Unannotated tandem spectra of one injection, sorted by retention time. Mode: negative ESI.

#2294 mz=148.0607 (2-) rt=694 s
(98.024, 36), (118.050, 100), (148.061, 86)

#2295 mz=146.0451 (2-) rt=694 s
(102.055, 100), (128.035, 69), (146.045, 71), (155.947, 4)

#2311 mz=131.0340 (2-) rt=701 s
(87.044, 100), (113.023, 7), (131.034, 37)

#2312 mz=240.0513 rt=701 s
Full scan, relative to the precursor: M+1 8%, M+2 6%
(66.034, 15), (94.029, 38), (115.003, 24), (124.040, 100), (240.052, 20)

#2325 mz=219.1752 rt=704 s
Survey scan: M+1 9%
(85.109, 1), (171.149, 1), (219.175, 100)

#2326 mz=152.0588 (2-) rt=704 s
(107.066, 100), (134.048, 73), (152.059, 77)

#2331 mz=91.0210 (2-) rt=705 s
(59.966, 11), (74.990, 100), (75.961, 5), (91.021, 17), (93.000, 70)

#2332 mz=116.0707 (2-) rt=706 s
(52.210, 2), (54.464, 2), (58.934, 3), (64.412, 2), (71.352, 2), (74.382, 2), (77.687, 2), (77.792, 3)
(77.817, 4), (77.822, 3), (85.024, 3), (86.361, 4), (89.161, 2), (102.601, 2), (107.876, 3), (116.071, 100)
(134.025, 2), (134.038, 2)

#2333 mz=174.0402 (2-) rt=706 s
(58.029, 23), (59.013, 21), (88.039, 100), (112.039, 9), (114.019, 27), (115.003, 18), (130.050, 44), (132.085, 6)
(156.030, 8), (174.040, 70)

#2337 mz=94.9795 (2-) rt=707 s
(76.969, 100), (94.980, 42)

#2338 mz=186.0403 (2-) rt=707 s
(142.050, 100), (186.041, 64)

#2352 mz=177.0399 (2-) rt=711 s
(57.033, 5), (75.008, 52), (87.008, 11), (113.023, 7), (115.039, 15), (131.034, 7), (141.019, 10), (159.029, 100)
(177.040, 50)

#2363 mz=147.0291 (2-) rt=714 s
(57.033, 8), (71.012, 8), (75.008, 78), (85.029, 29), (87.008, 41), (89.023, 49), (89.248, 3), (102.055, 10)
(103.039, 42), (103.059, 24), (129.018, 11), (129.038, 21), (147.029, 100)

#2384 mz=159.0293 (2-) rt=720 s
(59.013, 21), (71.049, 11), (97.028, 9), (115.039, 100), (141.018, 9), (159.030, 72)

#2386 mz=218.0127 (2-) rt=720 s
(58.995, 8), (69.034, 15), (70.028, 7), (96.044, 50), (120.012, 20), (130.979, 8), (140.035, 100), (146.045, 8)
(156.066, 51), (174.023, 53), (200.056, 77), (218.013, 33)

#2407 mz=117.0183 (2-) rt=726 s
(73.028, 100), (117.018, 4)

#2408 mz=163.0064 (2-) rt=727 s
(90.985, 100)

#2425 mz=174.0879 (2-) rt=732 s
(128.034, 13), (130.050, 6), (131.082, 100)

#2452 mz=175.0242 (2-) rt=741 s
(69.034, 10), (87.008, 100), (87.044, 25), (113.023, 8), (131.082, 9), (132.086, 37), (175.024, 7)

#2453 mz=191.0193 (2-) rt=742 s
(59.013, 100), (87.008, 28), (103.003, 38), (112.987, 48), (130.997, 4), (173.044, 5), (191.020, 12)

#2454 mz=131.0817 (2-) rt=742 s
(77.939, 2), (77.946, 6), (77.992, 3), (78.031, 2), (78.037, 2), (78.048, 2), (78.266, 2), (81.494, 3)
(81.577, 2), (85.176, 2), (85.295, 2), (87.044, 2), (89.186, 2), (96.228, 2), (107.884, 3), (127.426, 2)
(131.082, 100), (133.519, 3)

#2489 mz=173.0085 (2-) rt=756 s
(85.028, 11), (111.008, 100), (154.947, 7), (154.998, 24), (173.009, 19)

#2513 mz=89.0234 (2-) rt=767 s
(54.128, 1), (59.013, 2), (64.416, 1), (66.711, 1), (71.012, 2), (71.422, 1), (77.769, 1), (77.851, 1)
(77.943, 1), (78.143, 1), (85.380, 1), (85.429, 1), (86.363, 1), (87.008, 2), (89.023, 100), (103.343, 1)
(107.876, 2), (107.885, 2)

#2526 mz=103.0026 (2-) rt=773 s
(59.013, 100), (103.003, 10)

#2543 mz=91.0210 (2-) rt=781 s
(59.966, 10), (74.990, 100), (75.961, 5), (91.021, 16), (93.000, 73)

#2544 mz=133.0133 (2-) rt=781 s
(71.013, 43), (72.992, 12), (78.363, 4), (115.003, 100), (133.014, 47)

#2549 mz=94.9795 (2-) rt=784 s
(76.969, 100), (94.980, 43)

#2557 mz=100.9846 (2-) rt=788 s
(56.995, 100), (60.992, 56), (69.024, 5), (71.931, 6), (71.953, 5), (74.895, 5), (75.027, 6), (77.954, 8)
(78.186, 5), (78.321, 7), (78.326, 7), (78.346, 5), (81.843, 6), (85.479, 6), (85.631, 6), (86.374, 5)
(103.584, 5), (107.895, 7)

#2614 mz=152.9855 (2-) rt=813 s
(71.013, 11), (80.964, 100), (152.986, 86)

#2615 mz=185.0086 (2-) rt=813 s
(69.034, 100), (82.960, 6)

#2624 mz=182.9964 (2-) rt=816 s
(79.956, 4), (80.964, 58), (101.023, 20), (164.986, 2), (182.997, 100)

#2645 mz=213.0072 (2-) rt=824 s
(79.956, 36), (80.964, 7), (96.959, 1), (97.028, 3), (115.039, 4), (120.996, 4), (132.996, 2), (164.986, 3)
(194.997, 30), (213.007, 100)

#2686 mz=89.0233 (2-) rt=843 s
(51.536, 1), (54.133, 1), (59.013, 1), (60.201, 1), (68.891, 1), (71.013, 4), (71.674, 1), (71.738, 1)
(78.131, 1), (78.213, 1), (78.410, 1), (81.637, 1), (81.781, 1), (86.371, 1), (89.023, 100), (96.238, 1)
(107.889, 1)

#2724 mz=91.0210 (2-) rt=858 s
(59.966, 13), (74.990, 100), (75.961, 4), (91.021, 19), (93.000, 68)

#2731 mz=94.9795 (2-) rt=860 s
(76.969, 100), (94.980, 41)

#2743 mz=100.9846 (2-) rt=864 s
(56.995, 100), (58.942, 4), (60.992, 54), (68.973, 5), (71.974, 4), (74.947, 5), (75.049, 5), (77.950, 4)
(78.255, 5), (78.261, 5), (78.372, 4), (81.813, 6), (85.574, 4), (89.552, 4), (107.888, 6)

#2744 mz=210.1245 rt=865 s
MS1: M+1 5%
(83.060, 1), (113.071, 1), (123.055, 1), (125.034, 1), (141.066, 4), (152.058, 1), (153.066, 1), (156.052, 1)
(167.045, 3), (182.092, 1), (208.108, 1), (210.125, 100)

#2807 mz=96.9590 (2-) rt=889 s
(76.969, 1), (78.958, 1), (78.966, 4), (79.956, 9), (96.959, 100)

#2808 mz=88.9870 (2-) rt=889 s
(58.026, 9), (58.935, 11), (59.013, 10), (60.992, 100), (68.800, 9), (68.809, 9), (71.013, 31), (71.698, 10)
(71.709, 9), (74.779, 11), (74.784, 9), (74.858, 9), (77.940, 8), (78.068, 14), (85.326, 9), (87.008, 11)
(88.987, 61), (107.880, 12)

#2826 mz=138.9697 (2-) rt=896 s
(79.956, 67), (94.980, 100), (138.970, 42)

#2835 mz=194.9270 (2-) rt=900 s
(96.959, 100)

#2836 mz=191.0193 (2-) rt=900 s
(57.033, 5), (85.029, 17), (87.008, 31), (111.008, 100), (129.018, 7), (191.019, 29)

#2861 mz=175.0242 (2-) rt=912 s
(69.034, 15), (87.044, 14), (113.023, 8), (131.034, 6), (157.014, 100), (175.024, 22)

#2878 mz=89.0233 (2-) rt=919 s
(71.013, 5), (74.846, 1), (75.023, 1), (78.275, 1), (78.375, 1), (81.819, 1), (85.312, 1), (85.335, 1)
(87.008, 2), (89.023, 100), (91.445, 1), (93.778, 1), (96.227, 1), (98.411, 1)

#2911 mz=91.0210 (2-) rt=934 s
(59.966, 11), (74.990, 100), (75.961, 5), (91.021, 18), (93.000, 68)

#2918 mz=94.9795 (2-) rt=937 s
(76.969, 100), (94.980, 43)

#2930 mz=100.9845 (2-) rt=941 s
(56.995, 100), (58.942, 6), (60.992, 56), (64.422, 4), (68.752, 5), (71.646, 5), (74.594, 4), (74.621, 4)
(74.722, 5), (74.731, 5), (77.952, 7), (78.006, 4), (78.015, 6)

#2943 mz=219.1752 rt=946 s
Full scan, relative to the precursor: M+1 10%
(58.928, 1), (71.914, 1), (74.973, 1), (75.008, 1), (107.889, 1), (156.026, 1), (194.769, 1), (219.175, 100)

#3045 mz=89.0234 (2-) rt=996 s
(63.285, 1), (66.054, 1), (70.696, 1), (71.013, 2), (71.720, 1), (74.662, 1), (74.719, 1), (77.817, 1)
(77.846, 1), (77.918, 1), (78.057, 1), (81.557, 1), (87.008, 1), (89.023, 100), (93.469, 1), (93.634, 1)

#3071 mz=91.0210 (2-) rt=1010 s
(59.966, 11), (74.990, 100), (75.961, 5), (91.021, 16), (93.000, 69)

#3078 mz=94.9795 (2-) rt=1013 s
(76.969, 100), (94.980, 41)

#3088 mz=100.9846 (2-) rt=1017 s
(56.995, 100), (58.937, 6), (60.992, 61), (71.822, 4), (71.857, 4), (71.911, 5), (74.961, 5), (77.944, 4)
(85.546, 5), (85.582, 5)

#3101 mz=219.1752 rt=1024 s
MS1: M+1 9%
(68.978, 1), (71.892, 1), (71.915, 1), (75.009, 1), (93.903, 1), (155.971, 1), (219.176, 100)

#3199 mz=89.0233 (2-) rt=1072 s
(63.567, 1), (68.864, 1), (71.012, 4), (71.717, 1), (71.762, 2), (71.803, 1), (74.756, 1), (74.847, 1)
(74.895, 1), (77.940, 1), (78.135, 1), (78.140, 1), (78.170, 1), (87.007, 1), (89.023, 100), (96.223, 1)
(101.450, 1), (107.874, 1)

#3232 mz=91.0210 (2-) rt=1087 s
(59.966, 11), (74.990, 100), (75.961, 4), (91.021, 18), (93.000, 72)

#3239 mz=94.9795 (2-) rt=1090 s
(76.969, 100), (94.980, 41)

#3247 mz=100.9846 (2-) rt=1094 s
(56.995, 100), (60.992, 60), (71.714, 4), (75.228, 4), (77.943, 4), (78.017, 5), (78.082, 4), (78.105, 4)
(78.380, 4), (86.360, 4), (93.806, 5), (96.225, 5), (107.874, 5)

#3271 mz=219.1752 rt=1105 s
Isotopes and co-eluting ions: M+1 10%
(54.008, 1), (69.047, 1), (71.926, 1), (71.954, 1), (74.971, 1), (74.990, 1), (75.049, 1), (87.058, 1)
(93.949, 1), (116.977, 1), (121.108, 1), (156.036, 1), (156.049, 1), (162.073, 1), (219.176, 100)

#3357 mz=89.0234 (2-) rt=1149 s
(71.013, 4), (74.436, 1), (77.514, 1), (77.579, 1), (77.584, 1), (77.641, 1), (77.714, 1), (77.738, 1)
(81.074, 1), (81.124, 1), (81.213, 1), (84.759, 1), (84.919, 1), (87.007, 2), (89.023, 100), (97.801, 1)
(102.590, 1), (107.883, 1)

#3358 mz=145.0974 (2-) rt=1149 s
(68.978, 1), (70.699, 1), (78.054, 1), (78.060, 1), (78.089, 1), (78.143, 1), (78.151, 1), (93.664, 1)
(93.886, 1), (107.374, 1), (107.885, 1), (120.829, 1), (121.790, 1), (128.291, 1), (133.699, 2), (145.098, 100)
(155.938, 1), (155.950, 1)

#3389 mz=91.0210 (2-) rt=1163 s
(59.966, 11), (74.990, 100), (75.961, 4), (91.021, 16), (93.000, 70)

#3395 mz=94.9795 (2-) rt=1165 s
(76.969, 100), (94.980, 44)

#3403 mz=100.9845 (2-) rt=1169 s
(56.995, 100), (60.992, 56), (71.844, 4), (74.934, 5), (77.944, 4), (78.194, 5), (78.228, 6), (78.294, 5)
(81.739, 5), (85.497, 6), (89.514, 5), (89.534, 5), (93.829, 4), (103.463, 4)

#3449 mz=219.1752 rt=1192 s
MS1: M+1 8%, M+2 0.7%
(58.939, 1), (71.893, 1), (74.928, 1), (74.985, 1), (93.948, 1), (107.886, 1), (120.059, 1), (127.947, 1)
(133.065, 1), (146.809, 1), (155.886, 1), (184.173, 1), (219.176, 100)

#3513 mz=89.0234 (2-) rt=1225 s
(59.012, 1), (68.858, 1), (71.013, 2), (71.778, 1), (71.820, 1), (71.865, 1), (74.862, 1), (74.866, 1)
(77.949, 1), (78.116, 1), (78.137, 1), (78.149, 1), (85.382, 1), (85.419, 1), (86.369, 1), (87.007, 3)
(89.023, 100), (107.884, 1)

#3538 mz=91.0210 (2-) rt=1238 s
(59.966, 12), (74.990, 100), (75.961, 5), (91.021, 17), (93.000, 73)

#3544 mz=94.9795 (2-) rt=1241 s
(76.969, 100), (94.980, 40)

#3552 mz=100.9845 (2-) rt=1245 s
(56.995, 100), (58.939, 4), (60.992, 53), (68.937, 5), (74.930, 4), (77.944, 5), (78.230, 6), (107.885, 6)
(109.293, 4)

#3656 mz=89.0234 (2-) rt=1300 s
(63.676, 1), (66.248, 1), (71.013, 3), (71.863, 1), (71.887, 1), (74.900, 1), (74.928, 1), (74.978, 1)
(75.020, 1), (78.174, 1), (78.194, 1), (78.258, 1), (78.299, 1), (85.554, 1), (86.371, 1), (87.007, 3)
(89.023, 100), (101.468, 1)

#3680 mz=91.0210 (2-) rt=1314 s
(59.966, 11), (74.990, 100), (75.961, 4), (91.021, 17), (93.000, 68)

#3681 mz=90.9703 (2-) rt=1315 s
(59.966, 11), (74.990, 100), (75.961, 5), (90.970, 11), (93.000, 67)

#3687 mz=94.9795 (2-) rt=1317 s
(76.969, 100), (94.980, 40)

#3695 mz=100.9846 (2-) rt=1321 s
(56.995, 100), (60.992, 58), (71.778, 4), (78.148, 4), (81.710, 4), (85.412, 4), (107.878, 5)

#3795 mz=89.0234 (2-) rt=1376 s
(54.125, 1), (65.945, 1), (65.949, 1), (68.646, 1), (71.013, 1), (71.536, 1), (71.601, 1), (71.624, 1)
(71.678, 1), (74.612, 1), (77.796, 1), (77.892, 1), (77.939, 1), (77.968, 1), (78.048, 1), (80.734, 1)
(87.008, 1), (89.023, 100)

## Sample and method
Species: Homo sapiens
MS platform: Thermo Q Exactive HF hybrid Orbitrap
Preparation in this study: Stool polar metabolite extraction at 10 mg/mL; HILIC (SeQuant ZIC-pHILIC) LC-MS/MS on Thermo Q Exactive HF with data-dependent acquisition.
Run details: material: feces; clinical group: not peanut allergic (tolerant); time: infancy; chromatography: HILIC; SeQuant ZIC-pHILIC (150 x 2.1 mm,5um); allergic infant: Tolerant infant
Data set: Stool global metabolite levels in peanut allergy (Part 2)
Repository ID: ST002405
